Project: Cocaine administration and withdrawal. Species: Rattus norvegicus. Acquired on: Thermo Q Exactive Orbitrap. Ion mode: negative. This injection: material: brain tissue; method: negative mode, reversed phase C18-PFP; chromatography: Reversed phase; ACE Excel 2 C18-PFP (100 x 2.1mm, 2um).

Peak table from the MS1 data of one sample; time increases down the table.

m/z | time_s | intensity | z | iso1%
233.0 | 33 | 1.1e5 | 1 | 9
259.0 | 35 | 2.2e5 | 1 | 12
133.0 | 35 | 7.6e4 | 1 | 5
145.0 | 35 | 8.8e5 | - | -
96.9 | 35 | 7.8e5 | - | -
292.9 | 35 | 4.9e5 | - | -
117.0 | 35 | 3.1e5 | 1 | 6
171.0 | 35 | 3.1e5 | 1 | 5
269.0 | 35 | 2.6e5 | 1 | 5
101.0 | 35 | 2.4e5 | - | -
357.0 | 35 | 2.1e5 | - | -
366.8 | 35 | 2.1e5 | - | -
147.0 | 35 | 1.8e5 | - | -
399.0 | 35 | 1.4e5 | - | -
454.8 | 35 | 1.3e5 | - | -
243.0 | 35 | 1.0e5 | - | -
472.0 | 35 | 5.7e4 | - | -
282.0 | 35 | 4.6e4 | - | -
343.0 | 35 | 4.2e4 | - | -
560.0 | 35 | 4.0e4 | - | -
300.1 | 36 | 3.2e5 | 1 | 8
398.0 | 36 | 2.9e5 | - | -
495.8 | 36 | 1.1e5 | 1 | 24
174.0 | 36 | 8.3e4 | - | -
433.7 | 36 | 4.2e4 | - | -
131.1 | 36 | 3.9e4 | - | -
237.9 | 36 | 1.9e5 | 1 | 6
430.9 | 36 | 1.0e5 | - | -
336.0 | 36 | 7.5e4 | - | -
573.9 | 36 | 5.5e4 | - | -
355.8 | 36 | 5.2e4 | - | -
476.0 | 36 | 4.9e4 | - | -
672.8 | 36 | 4.5e4 | - | -
175.0 | 36 | 4.3e4 | - | -
574.9 | 36 | 4.0e4 | - | -
157.0 | 36 | 1.5e5 | 1 | 9
421.0 | 36 | 1.2e5 | 1 | 22
280.1 | 36 | 9.1e4 | - | -
440.8 | 36 | 5.8e4 | - | -
333.1 | 37 | 2.1e6 | 1 | 11
146.0 | 37 | 1.0e6 | - | -
244.0 | 37 | 7.8e5 | - | -
140.0 | 37 | 4.5e5 | 1 | 3
258.0 | 37 | 3.2e5 | - | -
469.9 | 37 | 1.8e5 | 1 | 15
323.0 | 37 | 1.6e5 | - | -
329.1 | 37 | 1.2e5 | - | -
464.0 | 37 | 9.4e4 | - | -
565.1 | 37 | 9.3e4 | 1 | 18
281.1 | 37 | 8.7e4 | - | -
604.9 | 37 | 8.4e4 | - | -
427.0 | 37 | 7.9e4 | - | -
287.1 | 37 | 6.7e4 | - | -
656.8 | 37 | 6.2e4 | - | -
193.1 | 37 | 5.8e4 | - | -
102.0 | 37 | 5.7e4 | - | -
132.1 | 37 | 5.2e4 | - | -
228.1 | 37 | 4.4e4 | - | -
793.8 | 37 | 4.3e4 | - | -
744.8 | 37 | 4.2e4 | 1 | 70
506.0 | 37 | 4.1e4 | - | -
659.0 | 37 | 4.1e4 | 1 | 59
390.9 | 37 | 3.0e5 | 1 | 11
218.1 | 37 | 2.7e5 | - | -
518.9 | 37 | 1.1e5 | 1 | 27
220.1 | 37 | 8.4e4 | - | -
378.0 | 37 | 6.4e4 | - | -
515.8 | 37 | 5.4e4 | - | -
652.9 | 37 | 4.2e4 | - | -
154.1 | 37 | 4.1e4 | 1 | 14
195.0 | 38 | 2.7e6 | 1 | 8
165.1 | 38 | 1.8e5 | - | -
360.9 | 38 | 7.7e4 | - | -
788.8 | 38 | 5.1e4 | - | -
606.1 | 38 | 2.3e5 | 1 | 23
135.0 | 38 | 1.2e5 | - | -
302.5 | 38 | 9.2e4 | - | -
628.1 | 38 | 4.2e4 | 1 | 59
208.0 | 38 | 6.1e4 | - | -
349.9 | 38 | 4.5e4 | - | -
319.9 | 38 | 4.5e4 | - | -
271.1 | 38 | 4.2e4 | - | -
214.1 | 39 | 1.0e6 | 1 | 9
124.0 | 39 | 5.1e5 | 1 | 8
244.9 | 39 | 2.1e5 | - | -
104.1 | 39 | 8.9e4 | - | -
131.1 | 39 | 8.1e4 | - | -
228.9 | 39 | 7.5e4 | 1 | 27
236.1 | 39 | 7.3e4 | - | -
314.0 | 39 | 6.7e4 | - | -
292.0 | 39 | 6.0e4 | - | -
224.0 | 39 | 5.3e4 | - | -
383.0 | 39 | 4.4e4 | - | -
451.1 | 39 | 4.2e4 | - | -
145.0 | 39 | 5.7e5 | - | -
401.0 | 39 | 9.9e4 | 1 | 42
260.9 | 39 | 8.8e4 | 1 | 13
88.1 | 39 | 8.5e4 | - | -
311.0 | 39 | 7.9e4 | - | -
310.2 | 39 | 4.8e4 | - | -
